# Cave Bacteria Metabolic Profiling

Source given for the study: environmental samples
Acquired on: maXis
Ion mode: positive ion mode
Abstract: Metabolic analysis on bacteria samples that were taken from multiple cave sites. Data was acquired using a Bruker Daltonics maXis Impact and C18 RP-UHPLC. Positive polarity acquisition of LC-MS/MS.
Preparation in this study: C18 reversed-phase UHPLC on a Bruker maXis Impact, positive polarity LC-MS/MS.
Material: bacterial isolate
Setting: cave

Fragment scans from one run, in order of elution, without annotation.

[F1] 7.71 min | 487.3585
93.0231 / 12
123.1191 / 7
139.1547 / 11
140.0692 / 10
158.0803 / 7
162.9075 / 8
181.1028 / 11
184.8903 / 8
224.1311 / 8
228.2116 / 8
231.1578 / 8
236.0215 / 8
250.1395 / 7
264.8552 / 8
297.1496 / 8
298.9478 / 8
317.0687 / 11
357.1942 / 7
441.0971 / 9
471.2528 / 8
478.7517 / 8
487.3582 / 100

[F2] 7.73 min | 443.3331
84.0428 / 9
133.0722 / 4
139.1148 / 4
146.0666 / 4
148.9806 / 4
171.0778 / 6
172.1324 / 4
183.1217 / 5
185.8901 / 4
192.1095 / 4
205.1029 / 5
232.0955 / 5
239.0882 / 5
248.0845 / 4
261.1297 / 8
267.1211 / 5
301.1538 / 5
337.2103 / 6
383.2356 / 4
388.3658 / 5
427.3664 / 5
443.3324 / 100

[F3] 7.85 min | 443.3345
89.0368 / 8
95.0449 / 8
121.0981 / 9
136.0801 / 10
140.0649 / 8
154.0474 / 8
165.0611 / 11
184.8993 / 8
189.0682 / 8
193.0858 / 9
196.0943 / 7
229.1942 / 7
233.1278 / 12
262.1798 / 7
269.1943 / 7
273.1944 / 8
324.2260 / 8
395.2349 / 10
401.2642 / 7
406.3412 / 9
441.2176 / 7
443.3333 / 100

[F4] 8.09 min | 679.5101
305.2448 / 12
349.2286 / 4
349.2700 / 14
350.2713 / 7
351.2495 / 100
352.2514 / 26
353.2632 / 14
677.4754 / 6

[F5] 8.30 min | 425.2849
101.0614 / 8
133.0686 / 9
135.1138 / 9
148.1205 / 10
156.0822 / 10
169.9901 / 8
176.9881 / 9
179.1153 / 9
181.1375 / 10
184.1353 / 8
184.8941 / 9
189.0143 / 9
261.1543 / 7
266.2868 / 8
269.2043 / 7
270.0790 / 7
310.2636 / 9
315.7461 / 8
324.3256 / 12
361.3081 / 8
387.1405 / 8
425.2869 / 100

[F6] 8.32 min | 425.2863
95.0848 / 12
109.0693 / 13
109.1046 / 11
121.0611 / 9
136.0767 / 16
142.9913 / 10
158.1002 / 10
167.1077 / 9
169.1308 / 12
170.1509 / 9
181.0172 / 9
183.1737 / 11
195.1159 / 9
241.2692 / 9
269.7528 / 9
299.1402 / 9
324.3194 / 15
331.2180 / 9
354.2511 / 9
371.2599 / 9
386.2143 / 10
425.2870 / 100

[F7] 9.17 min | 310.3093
91.0531 / 5
95.0895 / 4
102.0891 / 4
128.1068 / 7
130.0669 / 4
130.1192 / 4
136.8824 / 4
143.1289 / 4
148.9659 / 5
151.0376 / 4
151.1134 / 4
162.0610 / 4
178.0818 / 5
182.9611 / 4
200.8915 / 5
201.1226 / 4
214.2406 / 4
218.8857 / 4
241.1640 / 4
254.1382 / 4
256.2568 / 4
310.3082 / 100

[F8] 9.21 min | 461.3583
95.0864 / 16
97.1022 / 19
116.0550 / 16
116.9712 / 17
123.0769 / 18
137.0567 / 23
160.9872 / 16
161.0982 / 16
173.1011 / 17
181.0595 / 16
210.1894 / 16
212.0783 / 17
214.1880 / 15
235.1027 / 17
243.0937 / 18
341.1889 / 16
347.1790 / 19
375.2375 / 18
416.3481 / 21
417.2800 / 17
459.3522 / 21
461.3580 / 100

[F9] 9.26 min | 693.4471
109.0982 / 4
171.1010 / 9
189.1081 / 6
211.0931 / 9
213.0887 / 3
227.1263 / 3
239.2355 / 4
299.2507 / 3
311.2591 / 3
351.2410 / 3
437.2187 / 13
483.3719 / 8
505.3445 / 18
506.3513 / 9
507.3487 / 3
549.4825 / 20
550.4889 / 15
551.4882 / 5
622.0023 / 4
691.4668 / 3
691.6086 / 4
693.4483 / 100

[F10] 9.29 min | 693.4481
97.1051 / 14
111.1190 / 11
135.0887 / 9
171.1037 / 9
173.0270 / 10
212.0919 / 9
221.2170 / 9
227.1244 / 14
239.2360 / 14
240.2407 / 12
280.2626 / 12
288.1775 / 9
386.1464 / 9
437.2166 / 18
505.3525 / 19
506.3489 / 10
549.4827 / 87
550.4849 / 41
551.4972 / 28
552.4998 / 11
691.5071 / 13
693.4490 / 100

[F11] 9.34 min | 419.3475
95.0971 / 10
111.0815 / 9
112.0704 / 9
119.0831 / 13
121.0989 / 8
151.0887 / 10
151.1131 / 8
153.1038 / 8
185.0992 / 9
193.1961 / 8
221.0582 / 8
231.2055 / 8
245.2306 / 8
263.2524 / 9
279.1996 / 8
363.3413 / 8
365.2740 / 8
371.2207 / 11
371.2935 / 8
375.3580 / 16
417.3414 / 14
419.3454 / 100

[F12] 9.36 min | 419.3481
95.0836 / 19
99.0414 / 11
107.0853 / 14
109.1011 / 12
135.1136 / 11
137.0591 / 14
137.0987 / 13
164.0611 / 11
171.1319 / 11
175.1469 / 11
189.1634 / 10
205.0826 / 11
205.1510 / 10
210.1808 / 10
309.1823 / 10
321.1391 / 10
347.1667 / 11
403.3545 / 27
404.3640 / 14
417.1340 / 12
417.3271 / 15
419.3481 / 100

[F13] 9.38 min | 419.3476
95.0843 / 10
96.9398 / 11
107.0853 / 13
110.1053 / 11
113.0955 / 11
121.1024 / 15
125.0963 / 10
137.0940 / 12
140.1033 / 12
145.0963 / 10
152.1143 / 11
153.0374 / 10
167.9976 / 11
211.1461 / 10
219.8807 / 10
221.0603 / 18
247.1144 / 10
321.1429 / 19
375.3571 / 13
385.3351 / 12
417.3219 / 19
419.3472 / 100

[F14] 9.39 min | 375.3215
89.0592 / 10
95.0526 / 17
134.0551 / 10
139.1122 / 10
149.1308 / 11
151.0082 / 10
160.0504 / 10
178.1002 / 12
195.0323 / 10
199.1091 / 11
215.8086 / 10
217.1773 / 12
219.0032 / 9
229.2031 / 11
255.1276 / 9
258.2358 / 9
277.2469 / 12
355.3025 / 10
361.3415 / 9
373.1459 / 9
373.3342 / 16
375.3218 / 100

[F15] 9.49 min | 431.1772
105.0688 / 1
113.0616 / 1
165.0967 / 1
165.1678 / 1
197.9662 / 1
283.0842 / 1
297.0221 / 1
374.1122 / 1
389.3330 / 1
391.2787 / 1
392.2802 / 1
401.1312 / 2
401.1763 / 1
402.1418 / 1
414.1390 / 1
415.1457 / 5
416.1545 / 6
416.2249 / 1
417.1535 / 2
418.1519 / 1
429.3160 / 1
431.1773 / 100

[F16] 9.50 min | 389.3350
77.0407 / 5
109.1002 / 4
129.0550 / 5
149.0231 / 100
150.0241 / 6
166.0887 / 5
167.0339 / 5
211.1409 / 4
303.1235 / 4
342.3138 / 8
343.1868 / 5
368.2357 / 4
372.1596 / 4
389.3351 / 13

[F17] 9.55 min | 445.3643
88.0603 / 7
95.0875 / 9
123.1122 / 9
136.1275 / 8
159.1169 / 7
160.0605 / 9
163.1178 / 8
165.1628 / 8
179.1416 / 7
199.1287 / 9
215.1696 / 8
256.1192 / 7
279.2297 / 8
299.1522 / 7
319.1527 / 8
334.2886 / 7
375.1800 / 7
426.3143 / 8
429.3733 / 7
443.2246 / 7
443.4316 / 7
445.3629 / 100

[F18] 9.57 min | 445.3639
99.0472 / 10
110.0970 / 9
112.0432 / 9
123.0814 / 10
125.1364 / 10
133.0972 / 9
149.0275 / 12
169.0763 / 11
215.1492 / 14
223.1260 / 15
277.2602 / 14
291.1559 / 9
300.1651 / 9
315.2938 / 9
330.2126 / 11
367.2677 / 9
389.1725 / 11
404.3464 / 9
429.3940 / 11
443.1568 / 11
443.3389 / 21
445.3636 / 100

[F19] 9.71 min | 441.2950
109.0691 / 15
121.0587 / 11
123.1194 / 22
130.1655 / 18
131.1644 / 11
135.1192 / 11
153.0891 / 11
157.0954 / 12
158.9985 / 11
161.0529 / 14
170.1506 / 13
193.1962 / 15
194.1894 / 12
316.1574 / 12
326.2154 / 11
328.7153 / 11
347.2593 / 11
394.4054 / 100
395.4064 / 36
396.4077 / 26
439.4973 / 14
441.2969 / 77

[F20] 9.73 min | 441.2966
91.0512 / 8
95.0881 / 22
97.1023 / 15
111.0795 / 9
119.0810 / 9
137.1429 / 8
143.1407 / 9
153.0670 / 9
156.1376 / 17
158.0175 / 9
168.0080 / 11
176.0108 / 8
183.0874 / 11
195.1184 / 9
315.1545 / 13
316.1609 / 13
379.3381 / 10
394.4026 / 88
395.4095 / 37
396.3992 / 10
405.3636 / 13
441.2970 / 100

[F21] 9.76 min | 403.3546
91.0569 / 8
109.1033 / 8
119.0854 / 14
123.1189 / 8
142.0938 / 8
146.1072 / 9
147.0819 / 9
147.1103 / 7
159.1139 / 9
165.1296 / 8
172.1061 / 10
177.1572 / 12
179.0779 / 7
190.8973 / 13
228.0701 / 8
234.1316 / 8
241.1563 / 8
243.1590 / 9
265.0942 / 8
340.3049 / 8
401.2885 / 22
403.3530 / 100

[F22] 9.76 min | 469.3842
123.1226 / 5
163.1484 / 6
165.1590 / 5
179.1407 / 6
240.2325 / 4
243.2130 / 4
254.2478 / 99
255.2524 / 21
256.2524 / 6
267.2755 / 10
268.2658 / 9
270.2405 / 6
285.2911 / 23
285.8094 / 4
286.2935 / 6
466.5338 / 8
467.5371 / 6
469.3859 / 100

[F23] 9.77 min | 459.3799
109.1015 / 6
119.0871 / 7
149.1308 / 7
172.1348 / 5
177.1202 / 9
215.1463 / 6
219.1092 / 6
231.1483 / 7
235.0709 / 6
235.1699 / 5
240.8307 / 5
278.2408 / 6
279.1501 / 5
291.1136 / 7
304.0277 / 6
321.0091 / 6
321.1267 / 5
365.3010 / 5
416.3661 / 6
456.3510 / 5
457.3477 / 7
459.3781 / 100

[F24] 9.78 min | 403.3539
85.0278 / 8
91.0531 / 8
93.0690 / 8
95.0837 / 17
107.0864 / 17
121.0413 / 8
132.0650 / 8
145.0950 / 7
149.9476 / 8
153.1777 / 7
163.1509 / 8
177.1546 / 7
179.1071 / 7
233.1236 / 12
239.0756 / 10
269.9351 / 8
291.2306 / 8
301.2993 / 7
356.2062 / 8
362.3088 / 7
369.2628 / 7
403.3520 / 100

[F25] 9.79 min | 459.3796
95.0875 / 5
107.0915 / 6
109.1011 / 5
111.0795 / 6
134.0322 / 6
142.1270 / 7
143.9743 / 5
221.1116 / 6
235.0511 / 6
261.1990 / 5
262.2570 / 6
293.2115 / 8
310.0533 / 5
321.2336 / 13
333.3082 / 6
415.3619 / 6
417.3296 / 8
418.3733 / 5
425.3710 / 5
439.3531 / 5
457.3528 / 7
459.3761 / 100

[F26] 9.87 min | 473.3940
111.0795 / 9
122.0076 / 8
123.1157 / 9
136.0487 / 8
164.1528 / 8
179.1231 / 7
182.1231 / 8
191.1489 / 8
191.1764 / 8
200.0667 / 7
221.0554 / 7
235.0449 / 7
345.2509 / 8
389.2667 / 9
404.3680 / 8
411.3529 / 7
415.2404 / 7
417.4062 / 8
426.3431 / 8
470.3886 / 31
471.3861 / 37
473.3945 / 100

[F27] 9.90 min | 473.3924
81.0701 / 9
102.0851 / 8
111.0817 / 9
142.0465 / 8
149.0703 / 10
158.1001 / 8
159.1190 / 8
162.9149 / 9
172.0984 / 8
175.1444 / 8
181.9462 / 8
201.1254 / 8
209.1621 / 8
295.2951 / 8
344.0113 / 8
347.1781 / 11
350.2999 / 8
470.3855 / 11
471.3329 / 22
471.3739 / 21
471.4465 / 8
473.3929 / 100

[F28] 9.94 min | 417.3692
81.0737 / 8
85.1012 / 7
94.0708 / 7
97.1083 / 7
109.0996 / 9
120.0919 / 7
121.0294 / 7
133.0744 / 10
133.1203 / 7
137.1314 / 7
139.1171 / 7
149.0221 / 100
150.0254 / 8
191.1381 / 7
279.2400 / 7
321.1447 / 7
352.2186 / 7
361.3382 / 7
412.7050 / 8
415.3171 / 9
415.3543 / 15
417.3707 / 67

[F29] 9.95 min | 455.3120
97.1024 / 17
109.0630 / 20
109.1003 / 34
111.1175 / 14
113.0935 / 19
121.0978 / 20
123.1188 / 13
135.1184 / 19
137.1315 / 25
149.1431 / 19
161.1337 / 14
180.1142 / 14
191.1850 / 14
205.0686 / 14
231.1757 / 13
269.2205 / 13
301.1443 / 14
413.3109 / 16
451.9290 / 15
453.3808 / 16
453.4811 / 15
455.3110 / 100

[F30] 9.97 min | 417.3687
109.0999 / 8
113.1421 / 10
115.0892 / 7
117.0702 / 9
119.0925 / 7
121.0305 / 8
121.1047 / 7
123.0814 / 8
146.9928 / 9
148.8858 / 8
149.0232 / 80
165.0173 / 7
173.9862 / 7
202.0991 / 7
229.0378 / 7
230.1492 / 7
263.1785 / 7
285.2238 / 8
363.2903 / 7
415.2284 / 8
415.3519 / 20
417.3683 / 100
